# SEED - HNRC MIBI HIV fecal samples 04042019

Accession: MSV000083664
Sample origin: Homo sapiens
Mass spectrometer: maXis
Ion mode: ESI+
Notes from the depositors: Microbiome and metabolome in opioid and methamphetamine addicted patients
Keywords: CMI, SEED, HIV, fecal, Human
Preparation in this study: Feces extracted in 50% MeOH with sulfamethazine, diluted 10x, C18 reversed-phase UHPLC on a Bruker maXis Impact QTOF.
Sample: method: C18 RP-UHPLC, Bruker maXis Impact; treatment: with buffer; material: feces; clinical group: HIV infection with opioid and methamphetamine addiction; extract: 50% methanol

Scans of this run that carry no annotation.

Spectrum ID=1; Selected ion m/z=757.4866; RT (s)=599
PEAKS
757.4841 100
699.5035 33
700.5023 18
669.4934 11
696.6041 8
255.2156 6
670.4922 5
697.4810 4
427.2632 4
697.6158 4
486.2742 4
457.2798 3
698.6068 3
701.4994 2

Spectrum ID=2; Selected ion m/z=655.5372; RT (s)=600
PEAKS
308.2642 100
280.2687 82
145.0629 63
395.2975 57
251.2426 52
413.3098 46
233.2307 35
326.2761 30
106.0520 27
309.2668 22
298.2813 18
281.2736 15
163.0730 14
414.3111 12

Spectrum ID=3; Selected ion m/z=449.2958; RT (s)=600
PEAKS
449.2953 100
187.0393 14
337.1712 2
184.8904 2
215.0910 2
90.9772 2
127.0391 1
156.0787 1

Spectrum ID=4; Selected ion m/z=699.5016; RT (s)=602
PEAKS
699.5024 100
669.4940 65
414.3082 39
471.3488 21
670.4998 20
427.2629 20
415.3080 11
339.2760 10
457.2667 9
680.6119 8
697.4849 8
287.2035 7
321.2602 7
671.5015 7

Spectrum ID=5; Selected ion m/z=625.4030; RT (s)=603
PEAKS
622.0388 100
625.4028 34
623.0413 24
540.0162 10
477.9987 5
558.0251 4
476.0004 3
393.9759 3
415.9801 2
455.9942 2
541.0166 2

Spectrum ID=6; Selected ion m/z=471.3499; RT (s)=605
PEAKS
471.3504 100
104.9937 71
411.3282 18
412.3350 7
105.9984 3
119.0104 3
208.0485 2
413.3344 2
187.0375 2
106.9979 2

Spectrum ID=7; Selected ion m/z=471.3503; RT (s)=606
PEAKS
471.3492 100
104.9939 94
411.3280 16
412.3299 5
123.0040 3
383.2921 2

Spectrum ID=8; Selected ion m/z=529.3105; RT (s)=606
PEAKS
471.3515 100
472.3525 29
104.9938 24
411.3295 8
80.9492 5
473.3529 4
412.3333 3
177.1161 3
277.2227 3

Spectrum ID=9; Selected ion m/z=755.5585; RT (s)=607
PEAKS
755.5571 100
696.6027 18
471.3498 18
717.5175 8
269.2516 8
699.5007 7
255.2120 6
697.6110 6
472.3537 5
718.5183 5
678.5973 4
700.5206 3
697.4883 3
723.4977 3

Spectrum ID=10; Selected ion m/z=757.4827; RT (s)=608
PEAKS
757.4845 100
755.5539 38
699.5047 15
696.6077 14
471.3516 10
255.2176 9
697.6158 9
269.2515 8
723.5080 7
700.5002 7
697.4832 6
717.5159 5
486.2819 4
678.6044 4

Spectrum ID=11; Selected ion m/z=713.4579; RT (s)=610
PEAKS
713.4577 100
711.5314 95
710.5490 12
414.3069 3

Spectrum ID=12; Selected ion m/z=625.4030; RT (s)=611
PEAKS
622.0392 100
625.4027 36
623.0419 24
540.0160 11
477.9979 6
558.0276 5
541.0176 3
476.0022 3
393.9774 3
455.9956 3

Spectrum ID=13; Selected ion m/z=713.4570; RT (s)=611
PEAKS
713.4587 100
711.5325 26
710.5485 11
414.3085 3
269.2513 2
158.0856 2
598.4409 2
415.3166 1
710.1658 1
226.9541 1

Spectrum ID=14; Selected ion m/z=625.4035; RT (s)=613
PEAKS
622.0385 100
625.4022 46
623.0421 25
540.0154 12
477.9969 5
558.0267 4
475.9991 3
541.0166 3
413.9816 2
393.9796 2

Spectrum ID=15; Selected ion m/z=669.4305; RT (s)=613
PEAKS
669.4291 100
667.5027 48
666.6322 6
667.6324 3

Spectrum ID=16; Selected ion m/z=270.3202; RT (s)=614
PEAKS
270.3194 100
186.2257 32
176.1456 5
187.2247 5
254.2538 5
230.1472 3

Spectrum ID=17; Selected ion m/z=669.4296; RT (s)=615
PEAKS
669.4311 100
667.5012 8
666.6312 5
322.2806 3
145.0623 2
409.3145 2
667.6360 2
294.2860 2
280.2656 1
427.3246 1
308.2634 1
265.2549 1
106.0508 1
233.2277 1

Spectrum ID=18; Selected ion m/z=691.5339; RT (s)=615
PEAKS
691.5355 100
449.3068 13
604.5060 6
435.2902 6
647.4717 4
605.5080 4
290.1794 4
673.5262 3
490.3564 2
414.3046 2
689.7225 2
626.4279 2
348.2546 2
485.3688 2

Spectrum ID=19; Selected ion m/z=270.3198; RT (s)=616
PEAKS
270.3192 100
186.2246 50
254.2482 6
187.2270 6
102.1301 5
184.2093 4

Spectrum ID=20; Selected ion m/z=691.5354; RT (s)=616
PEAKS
691.5339 100
485.3655 9
449.3085 9
604.4970 8
647.4723 8
673.5350 7
339.2681 6
605.5009 6
689.4736 5
414.3022 5
689.5320 5
457.3703 4
674.5291 4
625.3959 4

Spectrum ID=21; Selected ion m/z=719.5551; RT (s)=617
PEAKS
719.5539 100
485.3625 19
673.5007 9
716.4697 8
414.3067 8
717.4962 7
415.3098 7
592.5316 7
465.3780 6
674.4869 6
173.0217 5
493.3318 5
486.3927 5

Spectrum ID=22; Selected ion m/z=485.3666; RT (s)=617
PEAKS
485.3649 100
119.0099 88
411.3271 12
412.3294 7
133.0239 5
228.2379 3

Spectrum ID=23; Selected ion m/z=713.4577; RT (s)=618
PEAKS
713.4550 100
485.3664 16
486.3682 4
683.5064 3
684.5116 3
414.3133 3
487.3739 1
711.5856 1
415.3026 1
357.2849 1
120.0054 1
356.0789 1
543.3200 1
458.2728 1

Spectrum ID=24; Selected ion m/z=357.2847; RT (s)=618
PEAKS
357.2866 100
147.1187 91
93.0717 89
249.1120 87
201.1677 86
145.1039 71
109.1030 65
175.1528 54
355.2514 54
135.1198 51
355.2856 48
133.1019 47
163.1492 43
261.1867 41

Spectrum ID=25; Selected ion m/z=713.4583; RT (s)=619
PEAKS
713.4568 100
485.3648 7
683.5087 4
486.3700 2
458.2744 2
684.4997 2
441.2806 1
711.5258 1
357.2826 1
415.3109 1
711.1658 1
414.3050 1
158.0861 1
337.1734 1

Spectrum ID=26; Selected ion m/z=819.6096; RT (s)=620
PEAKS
819.6086 100
816.6198 25
817.6201 8
699.5028 8
815.6130 7
677.5284 5
700.5097 5
485.3646 5
277.2204 2
817.4156 2
133.0884 2
701.5159 2
283.2708 2
536.2773 2

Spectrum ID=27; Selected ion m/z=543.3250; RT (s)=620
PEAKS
485.3661 100
486.3713 33
540.3597 13
119.0099 12
104.9944 11
425.3434 6
541.3507 5
411.3277 5

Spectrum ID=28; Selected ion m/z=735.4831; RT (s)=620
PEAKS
699.5059 100
700.5103 54
677.5239 17
458.2753 13
80.9488 12
701.5118 11
419.2591 10
735.4854 10
678.5253 9
732.5631 6
702.5227 4
679.5257 3
82.9477 3
669.4268 3

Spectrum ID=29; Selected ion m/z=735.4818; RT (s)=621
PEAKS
699.5042 100
700.5090 45
701.5172 14
678.5227 11
677.5179 11
80.9494 7
732.5590 7
458.2692 6
419.2651 6
679.5296 5
733.5536 5
735.4901 4
669.4193 3
732.9723 3

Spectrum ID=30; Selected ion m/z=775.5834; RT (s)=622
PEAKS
775.5822 100
772.5873 22
773.5953 8
771.5899 6
233.1951 3
355.0751 2
277.2213 2
704.5390 2
359.0302 1
537.3568 1
147.0808 1
341.0240 1
705.5414 1
371.1052 1
